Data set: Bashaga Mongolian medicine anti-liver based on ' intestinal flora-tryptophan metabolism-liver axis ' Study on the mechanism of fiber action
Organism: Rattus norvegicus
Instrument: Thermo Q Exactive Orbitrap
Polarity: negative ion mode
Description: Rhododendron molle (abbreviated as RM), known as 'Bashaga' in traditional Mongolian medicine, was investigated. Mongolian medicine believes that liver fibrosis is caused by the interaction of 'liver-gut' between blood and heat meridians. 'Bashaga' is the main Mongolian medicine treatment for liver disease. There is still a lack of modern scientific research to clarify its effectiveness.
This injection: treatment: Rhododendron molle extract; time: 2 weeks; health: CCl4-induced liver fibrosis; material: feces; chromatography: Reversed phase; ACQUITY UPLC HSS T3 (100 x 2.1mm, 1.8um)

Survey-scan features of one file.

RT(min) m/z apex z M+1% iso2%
6.02 531.3317 1.0e5 - - -
6.02 379.2152 8.8e4 - - -
6.02 541.2837 8.7e4 - - -
6.02 446.2992 7.1e4 - - -
6.02 425.2003 6.9e4 - - -
6.02 839.6025 5.9e4 - - -
6.02 203.8443 5.5e4 - - -
6.02 163.9277 5.1e4 - - -
6.06 531.2994 3.3e5 - - -
6.06 426.9675 1.2e5 - - -
6.06 235.9257 8.4e4 - - -
6.06 521.2587 7.7e4 - - -
6.06 512.3229 7.6e4 - - -
6.06 304.9142 7.4e4 - - -
6.06 242.9432 5.8e4 - - -
6.09 387.2542 5.9e5 1 27 -
6.09 638.2182 1.9e5 - - -
6.09 401.2807 3.8e4 - - -
6.13 363.2541 3.9e5 - - -
6.13 570.3050 2.8e5 - - -
6.13 621.1909 1.7e5 1 52 -
6.13 432.3075 1.5e5 - - -
6.13 455.2679 1.5e5 - - -
6.13 748.3872 1.3e5 - - -
6.13 536.2045 1.3e5 - - -
6.13 465.2978 1.3e5 - - -
6.13 383.2423 1.2e5 - - -
6.13 545.3146 1.2e5 - - -
6.13 359.2258 7.3e4 - - -
6.13 387.1849 6.6e4 - - -
6.13 878.6224 5.3e4 - - -
6.17 476.2635 4.4e5 1 34 -
6.17 449.2437 3.8e5 - - -
6.17 371.1535 1.6e5 - - -
6.17 491.2783 1.5e5 - - -
6.17 538.2340 1.4e5 - - -
6.17 377.2002 1.1e5 - - -
6.17 556.1209 1.1e5 - - -
6.17 357.2646 1.0e5 - - -
6.17 325.1654 9.3e4 - - -
